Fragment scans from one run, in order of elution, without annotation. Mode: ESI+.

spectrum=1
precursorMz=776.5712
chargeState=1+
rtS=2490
Product m/z	rel. int.
184.021	54
392.309	4
538.607	3
591.604	8
676.413	4
716.344	3
717.523	2
733.555	4
758.627	100
759.572	3

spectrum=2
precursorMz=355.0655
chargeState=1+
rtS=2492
Product m/z	rel. int.
99.084	19
103.120	42
113.038	22
127.101	9
130.975	14
137.067	6
175.123	52
176.217	15
186.207	7
192.137	5
224.948	8
231.206	5
239.187	9
255.172	31
263.169	9
267.038	100
281.087	8
290.960	11
291.891	7
295.219	22
296.217	6
297.199	6
299.241	18
309.193	12
310.307	10
311.196	4
312.297	5
313.298	15
318.378	6
319.310	10
328.259	5
335.108	7
336.384	17
337.226	71
338.262	32
339.017	6

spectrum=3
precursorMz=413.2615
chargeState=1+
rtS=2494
Product m/z	rel. int.
115.035	4
128.033	5
129.027	5
191.053	2
213.066	2
255.110	19
257.121	1
269.124	18
273.183	7
281.305	2
287.164	5
295.297	3
299.122	2
301.149	44
302.093	2
313.219	6
325.229	3
350.304	3
353.192	6
354.238	2
355.174	5
356.311	2
369.328	2
371.330	5
377.200	4
385.218	2
395.287	73
396.363	8
413.258	100

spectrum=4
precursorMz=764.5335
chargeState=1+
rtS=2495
Product m/z	rel. int.
184.049	47
185.043	8
186.059	6
390.328	7
409.239	8
435.419	6
437.388	9
481.377	5
482.487	7
508.262	5
536.262	6
546.349	8
577.559	10
579.664	48
605.644	7
622.267	11
623.595	59
644.448	5
661.232	5
666.474	5
679.287	5
680.424	7
683.281	12
692.210	5
701.578	8
704.309	18
705.537	14
706.702	13
707.385	7
721.036	12
721.751	12
728.494	12
729.405	13
746.565	100
747.791	14
764.538	41

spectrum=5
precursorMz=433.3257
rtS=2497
Product m/z	rel. int.
98.983	100
149.021	13
208.950	24
210.947	34
212.943	2
320.914	5
322.911	5

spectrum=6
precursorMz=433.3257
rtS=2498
Product m/z	rel. int.
99.097	3
127.039	13
141.083	13
208.895	8
210.928	5
275.089	14
289.132	12
293.123	17
307.216	13
318.898	15
320.898	100
321.933	3
322.876	72
324.015	2
377.159	3
415.273	5
416.232	5
424.656	3

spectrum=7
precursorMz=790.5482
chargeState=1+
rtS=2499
Product m/z	rel. int.
184.065	22
185.062	8
283.100	6
323.266	7
392.271	4
407.101	4
430.341	5
435.242	65
453.282	13
463.252	99
481.443	7
483.290	6
509.224	7
561.579	4
572.651	5
591.414	26
599.494	6
603.627	4
605.658	100
606.417	5
607.457	4
610.325	7
627.873	8
632.526	5
649.588	33
667.623	6
682.863	8
696.459	5
705.896	8
727.126	6
731.611	34
733.078	6
747.375	4
758.747	7
772.537	46
773.636	22

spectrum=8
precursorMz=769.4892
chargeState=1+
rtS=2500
Product m/z	rel. int.
109.100	3
120.964	67
184.070	34
185.075	4
195.000	10
311.254	97
333.235	11
339.284	100
361.265	10
413.200	3
431.211	59
441.232	2
459.242	54
465.233	3
710.511	3

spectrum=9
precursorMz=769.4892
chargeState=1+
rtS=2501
Product m/z	rel. int.
184.070	4
311.328	4
339.319	4
361.430	3
431.212	87
459.239	100
710.563	8
751.593	13

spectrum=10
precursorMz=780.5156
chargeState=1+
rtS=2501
Product m/z	rel. int.
101.987	2
146.980	11
184.070	100
202.845	2
511.670	2
520.142	2
575.499	3
597.477	20
720.383	3
721.463	14

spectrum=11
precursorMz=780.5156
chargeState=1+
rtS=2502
Product m/z	rel. int.
180.955	3
184.075	14
235.264	3
389.328	7
392.408	3
447.219	3
498.413	3
499.400	5
524.961	2
551.685	5
562.376	15
564.948	5
597.504	5
613.843	3
618.503	4
639.769	4
643.295	5
651.586	4
652.380	5
657.556	4
664.378	5
668.601	6
682.487	10
684.319	7
700.037	4
706.508	2
720.496	18
721.506	100
724.573	6
736.964	3
737.985	12
738.989	3
750.710	3
752.413	10
762.356	17
763.337	3

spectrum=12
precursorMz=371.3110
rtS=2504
Product m/z	rel. int.
111.018	2
128.960	23
146.997	19
194.864	9
241.189	24
259.096	97
268.220	4
295.028	5
311.083	7
328.938	45
330.083	5
353.158	17
354.315	6
355.009	100

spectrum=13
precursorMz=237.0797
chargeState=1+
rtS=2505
Product m/z	rel. int.
116.966	78
134.977	10
152.987	3
195.033	100
237.080	7

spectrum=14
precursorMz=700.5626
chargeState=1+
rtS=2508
Product m/z	rel. int.
184.059	10
364.851	3
369.238	2
502.721	2
520.619	11
538.612	10
602.672	5
615.203	3
616.130	4
639.504	3
640.596	4
641.591	4
656.339	2
657.157	3
664.504	2
665.410	3
682.566	100
683.437	5
692.008	2

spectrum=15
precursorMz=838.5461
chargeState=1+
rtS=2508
Product m/z	rel. int.
104.888	13
106.890	15
112.076	16
146.978	24
184.070	100
186.028	14
190.104	14
207.995	88
216.893	15
219.170	22
227.739	14
228.250	13
238.102	16
249.244	16
316.141	14
370.169	41
376.151	15
402.157	52
439.903	14
576.019	18
601.653	14
620.317	83
631.561	28
753.423	21

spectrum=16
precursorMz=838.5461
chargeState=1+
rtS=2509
Product m/z	rel. int.
359.099	8
370.181	11
402.163	29
461.353	9
503.355	7
507.292	8
509.221	9
588.393	62
602.336	16
620.431	100
621.369	8
623.126	10
631.602	18
633.784	15
650.299	10
653.667	71
655.426	7
702.670	8
714.361	7
718.437	12
732.604	9
738.649	10
748.691	8
751.691	30
753.533	42
754.640	7
758.519	66
759.433	10
779.474	90
780.512	11
782.663	24
789.942	8
795.880	8
802.533	7
820.524	43
821.735	14

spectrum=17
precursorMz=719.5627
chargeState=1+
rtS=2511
Product m/z	rel. int.
183.990	100
184.943	5
399.237	3
444.960	2
463.392	9
484.430	2
578.610	3
588.623	3
604.631	4
646.398	3
659.503	6
661.372	4
683.338	2
701.582	100
702.377	11

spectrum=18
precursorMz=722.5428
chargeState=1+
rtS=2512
Product m/z	rel. int.
133.084	1
184.071	15
185.074	2
186.075	1
291.228	1
722.543	100

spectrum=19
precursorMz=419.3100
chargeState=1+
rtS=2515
Product m/z	rel. int.
127.043	34
148.922	18
261.010	2
275.045	100
293.072	25
401.292	5

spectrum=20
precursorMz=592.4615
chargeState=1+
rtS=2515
Product m/z	rel. int.
104.106	100
124.998	3
184.071	19
592.460	42

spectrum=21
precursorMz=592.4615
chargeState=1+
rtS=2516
Product m/z	rel. int.
184.071	7
200.007	7
274.246	4
306.690	4
312.371	5
345.209	5
399.357	5
425.424	5
430.483	4
433.189	6
442.363	4
443.448	4
455.370	6
466.555	6
477.554	4
490.398	8
491.033	9
494.515	5
497.301	4
499.472	4
505.372	7
507.170	6
532.063	15
533.311	27
534.371	11
539.520	5
540.448	4
547.578	7
549.247	6
557.209	13
573.831	12
574.523	38
575.411	100
576.276	22
582.990	5
584.039	55

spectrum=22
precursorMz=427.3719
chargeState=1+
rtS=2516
Product m/z	rel. int.
101.058	51
109.099	2
110.091	3
111.043	100
129.053	63
147.063	7
165.089	13
173.172	2
203.104	8
231.134	2
235.976	2
269.206	6
372.697	2

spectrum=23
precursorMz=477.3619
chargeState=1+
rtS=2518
Product m/z	rel. int.
179.029	7
181.130	6
199.244	5
213.089	8
215.089	6
228.165	6
255.266	7
258.169	4
265.181	5
267.192	7
285.024	8
337.244	6
340.856	9
343.143	12
357.274	5
375.310	5
389.044	8
390.080	5
392.034	7
395.198	10
403.152	8
414.028	7
415.383	5
417.426	15
419.229	31
420.863	5
433.311	14
435.243	7
436.054	5
441.522	17
442.229	7
445.393	4
459.300	95
460.296	100
461.341	6
469.337	9

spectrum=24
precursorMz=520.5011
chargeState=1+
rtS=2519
Product m/z	rel. int.
133.084	5
171.135	21
179.077	2
182.039	3
252.265	14
256.259	2
264.265	100
282.275	18
431.036	2

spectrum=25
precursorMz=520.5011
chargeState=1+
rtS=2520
Product m/z	rel. int.
171.067	11
264.334	60
282.174	5
435.063	2
435.883	2
457.361	2
460.115	4
461.268	4
462.110	6
462.986	3
464.279	4
490.572	8
502.510	84
503.335	100
504.498	5
512.195	5

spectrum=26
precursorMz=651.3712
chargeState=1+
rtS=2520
Product m/z	rel. int.
107.048	3
131.084	4
147.078	16
159.078	30
177.088	4
184.071	50
185.074	8
251.043	6
296.218	8
307.105	37
311.290	17
363.167	100
419.229	17
651.369	15

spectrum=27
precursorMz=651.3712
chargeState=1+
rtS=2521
Product m/z	rel. int.
159.036	6
184.076	10
184.981	3
251.021	2
296.278	9
307.165	9
311.302	12
363.153	100
419.209	69
475.280	19
554.518	5
593.261	2
595.326	6
607.298	2
633.530	8

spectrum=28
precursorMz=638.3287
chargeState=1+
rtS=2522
Product m/z	rel. int.
133.084	3
184.070	3
283.260	4
311.289	5
337.019	4
393.081	10
394.083	7
470.116	3
525.171	11
526.175	34
581.234	11
582.237	100

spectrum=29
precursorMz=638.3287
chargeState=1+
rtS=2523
Product m/z	rel. int.
283.224	3
313.292	6
319.250	3
505.513	3
526.236	4
541.585	3
552.937	6
563.789	2
580.579	5
581.295	14
582.244	100
594.174	2
596.943	2
606.361	3
611.210	3
619.890	6
620.941	18
621.603	46

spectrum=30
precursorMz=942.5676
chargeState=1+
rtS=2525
Product m/z	rel. int.
533.607	12
534.477	11
539.444	10
540.133	27
573.257	14
589.325	12
610.301	14
669.408	13
679.497	24
683.664	10
700.394	11
710.553	15
711.496	10
726.503	15
780.812	10
791.544	11
808.496	10
822.649	13
824.562	44
845.552	16
852.945	10
854.571	14
855.665	33
857.638	100
864.644	10
880.488	13
882.300	22
883.587	31
898.181	11
906.448	21
907.731	18
914.831	12
924.379	74
925.669	39
936.344	20
938.102	11

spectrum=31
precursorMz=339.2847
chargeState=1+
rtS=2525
Product m/z	rel. int.
91.053	1
93.069	8
95.084	30
97.064	5
97.100	25
98.103	2
107.084	8
109.100	24
111.079	6
111.115	11
115.093	1
121.099	23
123.115	11
125.094	6
125.131	3
129.090	1
135.115	21
137.130	4
139.110	5
149.130	13
151.146	3
153.125	3
163.146	6
165.161	2
167.141	2
177.160	3
191.176	2
205.192	1
207.964	1
229.920	2
247.238	6
265.249	7
304.303	3
321.213	1
322.314	2
339.285	100

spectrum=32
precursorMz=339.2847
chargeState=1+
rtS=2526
Product m/z	rel. int.
81.098	4
83.112	6
95.121	10
109.089	10
111.088	6
121.063	9
123.020	4
125.059	4
135.115	18
137.050	8
149.037	6
151.086	10
177.173	7
182.171	6
191.094	8
192.205	4
195.132	8
197.169	4
199.091	5
241.299	6
247.306	34
251.095	12
254.173	5
265.276	61
267.318	44
275.246	4
278.158	6
279.212	20
283.242	10
285.267	10
293.116	4
297.243	16
303.361	19
319.229	4
321.260	100
322.340	63

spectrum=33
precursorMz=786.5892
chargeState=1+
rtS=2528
Product m/z	rel. int.
183.980	100
241.206	3
311.294	4
364.043	6
397.371	2
423.360	2
442.989	2
447.196	4
473.276	3
475.757	7
476.381	4
482.450	2
502.424	2
510.586	2
520.419	8
522.353	25
530.338	2
547.345	3
568.301	2
598.461	2
601.599	8
614.287	6
619.343	3
624.579	5
632.602	2
641.357	2
645.590	13
692.518	3
711.584	7
726.505	2
727.550	31
743.111	3
768.570	64
769.651	10
770.283	4
786.585	25

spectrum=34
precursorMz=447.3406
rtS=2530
Product m/z	rel. int.
141.074	35
149.081	10
163.084	7
167.037	13
177.124	6
201.148	5
241.171	6
243.232	4
250.021	6
289.147	61
303.180	6
305.324	6
307.232	29
333.835	6
337.324	7
345.206	4
355.431	9
357.193	13
359.040	6
368.373	10
375.295	8
383.912	4
385.264	4
387.369	29
389.187	12
391.070	44
399.311	4
403.395	18
404.465	7
405.191	23
406.289	9
411.310	17
429.415	83
430.362	10
431.161	100
437.716	15

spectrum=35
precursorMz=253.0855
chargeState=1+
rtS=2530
Product m/z	rel. int.
95.084	9
98.983	6
107.084	3
108.925	60
109.100	9
110.088	3
116.966	54
119.050	3
119.085	3
119.147	3
121.099	5
123.078	3
123.115	7
126.837	3
126.935	13
132.961	21
135.114	5
150.954	18
150.972	8
168.982	100
193.000	14
195.033	37
196.167	5
197.117	4
207.206	6
211.009	3
211.027	10
225.180	4
229.920	38
231.865	4
235.142	4
235.163	5
235.200	6
236.196	3
239.916	11

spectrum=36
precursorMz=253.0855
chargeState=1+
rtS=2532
Product m/z	rel. int.
59.013	33
111.057	3
123.065	2
125.057	5
135.109	2
138.063	3
141.106	3
151.196	3
153.104	4
161.114	2
168.983	8
175.051	4
176.889	2
192.999	58
194.998	100
197.084	8
207.219	11
208.152	3
210.959	72
217.087	18
225.276	4
235.189	89

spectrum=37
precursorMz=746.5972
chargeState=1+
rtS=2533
Product m/z	rel. int.
183.967	100
184.862	2
339.105	2
364.302	10
383.253	4
463.309	2
464.398	3
547.324	3
605.493	17
661.247	2
687.375	4
688.578	2
703.389	4
710.817	2
728.594	18
729.693	10

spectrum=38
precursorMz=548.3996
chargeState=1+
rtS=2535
Product m/z	rel. int.
155.008	6
376.388	100
394.399	47
474.364	14
530.389	22
548.398	20

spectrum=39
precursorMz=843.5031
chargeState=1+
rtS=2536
Product m/z	rel. int.
91.053	7
93.069	7
95.084	10
97.063	2
97.100	3
105.068	6
107.084	5
109.100	6
111.115	2
117.068	4
119.084	6
120.964	67
121.099	8
123.115	3
131.084	7
133.099	4
135.115	6
143.084	2
145.099	4
147.115	3
149.130	3
161.130	2
176.990	5
184.071	16
195.000	15
265.251	3
283.015	3
337.270	4
339.284	100
361.267	5
385.268	60
407.250	44
425.262	3
459.241	8
505.225	17

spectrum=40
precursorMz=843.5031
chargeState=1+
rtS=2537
Product m/z	rel. int.
339.321	3
407.307	6
459.235	29
505.272	100
507.263	3
825.529	10

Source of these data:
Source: Homo sapiens
Instrument: LTQ Orbitrap Velos
This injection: strain: Calu-3; time: 36 h; method: lipidomics LC-MS/MS, positive mode, C18 column, LTQ Orbitrap Velos; extract: MPLEx chloroform/methanol, organic phase (lipids); treatment: pandemic H1N1 influenza virus (Cal04); material: cultured lung cells, lipid extract
Study: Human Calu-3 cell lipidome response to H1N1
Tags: omics, lipidomics, H7N9
